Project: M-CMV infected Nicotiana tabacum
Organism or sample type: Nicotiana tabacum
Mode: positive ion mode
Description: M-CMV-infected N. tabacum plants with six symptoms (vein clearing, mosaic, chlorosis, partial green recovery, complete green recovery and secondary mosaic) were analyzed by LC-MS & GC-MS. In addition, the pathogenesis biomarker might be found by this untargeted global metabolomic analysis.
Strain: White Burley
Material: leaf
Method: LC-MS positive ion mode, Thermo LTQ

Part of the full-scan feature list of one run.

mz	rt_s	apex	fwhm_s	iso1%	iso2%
308.2	245	2.1e4	3	-	-
294.3	245	1.5e4	4	-	-
644.5	245	1.4e4	2	-	-
556.2	245	1.1e4	6	-	-
607.3	246	4.2e4	2	48	-
235.1	246	2.3e4	3	-	-
485.4	246	1.6e4	3	-	-
430.5	246	1.3e4	8	-	-
629.4	246	1.2e4	2	49	-
580.3	246	1.1e4	5	-	-
838.2	247	3.2e4	3	-	-
249.2	247	3.1e4	2	-	-
242.2	247	1.9e4	5	-	-
222.1	247	1.7e4	4	-	-
269.2	247	1.5e4	3	-	-
98.9	247	1.5e4	80	-	-
874.3	247	1.3e4	2	-	-
384.3	247	1.1e4	4	-	-
837.7	247	3.5e4	2	-	-
820.7	247	2.3e4	4	-	-
268.2	247	1.8e4	2	-	-
398.5	247	1.1e4	5	-	-
528.4	248	1.2e4	3	-	-
298.3	248	1.2e4	2	-	-
533.4	248	1.1e4	2	-	-
191.2	248	3.4e4	2	-	-
445.2	248	1.7e4	3	29	-
386.4	248	1.4e4	9	-	-
101.1	248	1.4e4	60	-	-
577.7	248	1.1e4	6	-	-
260.0	249	1.5e4	2	-	-
492.3	249	1.3e4	3	-	-
487.1	249	1.1e4	5	-	-
251.2	249	1.3e4	2	-	-
428.3	249	1.3e4	2	-	-
489.5	249	1.2e4	13	-	-
592.2	250	4.5e4	1	-	-
593.2	250	3.4e4	3	-	-
330.3	250	2.0e4	2	-	-
553.4	250	4.4e4	3	-	-
520.2	250	2.9e4	3	-	-
531.3	250	2.3e4	2	52	-
519.7	250	2.0e4	4	-	-
555.6	250	1.1e4	3	-	-
551.3	250	1.1e4	2	-	-
688.0	250	1.1e4	3	-	-
216.2	251	4.0e4	3	-	-
389.3	251	2.9e4	2	-	-
525.5	251	2.8e4	3	43	-
547.6	251	2.4e4	3	-	-
453.5	251	1.3e4	2	-	-
454.5	251	1.3e4	9	-	-
241.1	251	3.1e4	2	-	-
752.0	251	2.2e4	2	-	-
299.2	251	2.2e4	2	-	-
143.1	251	1.7e4	70	-	-
238.2	251	1.5e4	2	-	-
242.2	251	1.4e4	3	-	-
484.3	251	1.3e4	4	42	-
333.2	251	1.2e4	4	-	-
353.3	252	3.1e4	2	39	-
606.1	252	2.8e4	1	47	-
805.4	252	2.8e4	3	54	20
412.5	252	2.4e4	3	-	-
474.4	252	1.7e4	2	-	-
827.5	252	1.3e4	3	-	-
420.5	252	2.8e4	2	39	-
611.4	252	1.8e4	3	57	-
363.2	252	1.3e4	3	-	-
407.2	252	4.6e4	3	-	-
207.2	252	2.1e4	2	-	-
837.3	252	1.4e4	6	-	-
407.3	253	4.9e4	2	-	-
402.2	253	3.3e4	2	-	-
218.2	253	2.6e4	3	-	-
410.5	253	2.1e4	3	-	-
380.4	253	2.1e4	2	-	-
254.2	253	1.4e4	5	-	-
531.2	253	1.4e4	2	-	-
489.2	253	2.5e4	3	-	-
296.0	253	1.7e4	3	-	-
193.2	253	1.6e4	4	-	-
403.3	253	1.5e4	3	-	-
356.3	253	1.5e4	5	-	-
495.5	253	1.3e4	6	-	-
478.4	253	1.1e4	4	-	-
432.5	253	1.1e4	3	-	-
462.3	253	1.1e4	16	-	-
194.2	254	6.5e4	2	-	-
523.4	254	2.0e4	3	47	-
522.4	254	1.9e4	3	-	-
255.2	254	1.7e4	4	-	-
282.2	254	1.2e4	6	-	-
390.4	254	3.6e4	2	-	-
250.2	254	3.4e4	2	-	-
446.5	254	1.3e4	3	-	-
187.1	255	2.5e4	4	-	-
291.3	255	1.6e4	6	-	-
327.2	255	1.1e4	7	-	-
309.2	255	3.8e4	3	-	-
260.2	255	2.5e4	2	-	-
408.4	255	2.5e4	6	-	-
238.2	256	2.7e4	2	-	-
836.6	256	1.2e4	3	-	-
549.3	256	4.0e4	2	30	20
362.2	256	2.8e4	3	-	-
237.2	256	1.9e4	3	-	-
411.4	256	1.7e4	2	-	-
554.5	256	1.3e4	3	-	-
555.4	256	1.1e4	5	-	-
367.4	256	1.6e4	5	-	-
518.4	256	1.3e4	11	-	-
511.6	257	1.4e4	3	-	-
86.2	257	1.3e4	2	-	-
805.1	257	1.1e4	3	-	-
97.8	257	5.6e4	145	-	-
807.4	257	4.5e4	2	43	17
433.4	257	3.4e4	2	38	-
268.2	257	3.3e4	2	-	-
955.6	257	3.0e4	1	43	-
368.3	257	2.2e4	3	-	-
103.1	257	1.6e4	58	-	-
464.4	257	1.4e4	8	-	-
825.4	257	1.2e4	3	-	-
266.2	257	1.2e4	18	-	-
105.9	258	5.4e4	82	-	-
954.4	258	2.0e4	2	-	-
829.6	258	1.8e4	2	42	-
430.4	258	1.2e4	12	-	-
533.5	258	1.1e4	3	-	-
107.0	258	1.2e4	36	-	-
323.3	259	4.1e4	2	-	-
388.3	259	2.8e4	3	-	-
303.5	259	2.7e4	12	-	-
324.3	259	1.8e4	3	-	-
283.2	259	1.4e4	4	-	-
536.3	259	1.4e4	9	-	-
461.8	259	1.3e4	6	-	-
405.3	260	2.7e4	2	-	-
390.3	260	2.5e4	3	-	-
208.2	260	2.4e4	3	-	-
406.4	260	1.8e4	3	-	-
226.2	260	1.8e4	2	-	-
442.4	260	1.5e4	2	-	-
525.6	260	1.3e4	4	-	-
282.2	260	1.1e4	4	-	-
519.4	260	1.1e4	3	-	-
286.3	260	1.9e4	13	-	-
404.3	260	1.8e4	4	-	-
265.3	260	1.8e4	4	-	-
610.3	260	1.4e4	4	-	-
243.3	260	1.1e4	3	-	-
493.3	261	4.7e4	2	50	-
190.1	261	3.6e4	2	-	-
420.5	261	3.5e4	2	-	-
381.4	261	2.7e4	3	-	-
86.3	261	1.9e4	7	-	-
331.3	261	2.0e4	4	-	-
487.6	261	1.6e4	3	-	-
317.5	261	1.5e4	4	-	-
761.3	261	1.4e4	2	67	-
578.8	261	1.1e4	11	-	-
357.4	262	5.8e4	2	-	-
352.1	262	5.2e4	2	22	-
378.4	262	2.4e4	3	-	-
330.2	262	2.1e4	2	-	-
440.4	262	1.5e4	5	-	-
258.3	262	1.4e4	2	-	-
479.6	262	1.1e4	9	-	-
377.3	262	2.9e4	3	-	-
371.5	262	2.7e4	3	-	-
805.2	262	2.5e4	2	58	-
306.2	262	1.3e4	7	-	-
412.5	262	3.3e4	2	-	-
752.1	262	1.4e4	3	-	-
422.3	262	1.4e4	3	-	-
423.3	262	1.2e4	7	-	-
220.2	263	5.7e4	2	-	-
246.3	263	2.7e4	2	-	-
293.3	263	2.3e4	2	-	-
454.5	263	2.1e4	2	-	-
606.1	263	1.5e4	4	-	-
225.2	263	2.5e4	3	-	-
607.3	263	1.1e4	2	-	-
382.4	266	1.6e4	9	-	-
448.3	267	2.2e4	5	-	-
565.1	267	1.2e4	2	-	-
415.6	267	1.2e4	5	-	-
502.4	267	1.2e4	5	-	-
734.1	267	1.2e4	2	-	-
865.3	267	1.1e4	4	-	-
394.5	267	2.9e4	3	-	-
587.5	267	2.5e4	2	34	-
851.5	267	2.5e4	3	64	-
351.3	267	2.4e4	3	-	-
395.4	267	2.3e4	3	-	-
860.4	267	1.7e4	3	60	-
882.3	267	1.3e4	3	-	-
581.5	267	1.2e4	1	-	-
567.5	267	1.1e4	2	-	-
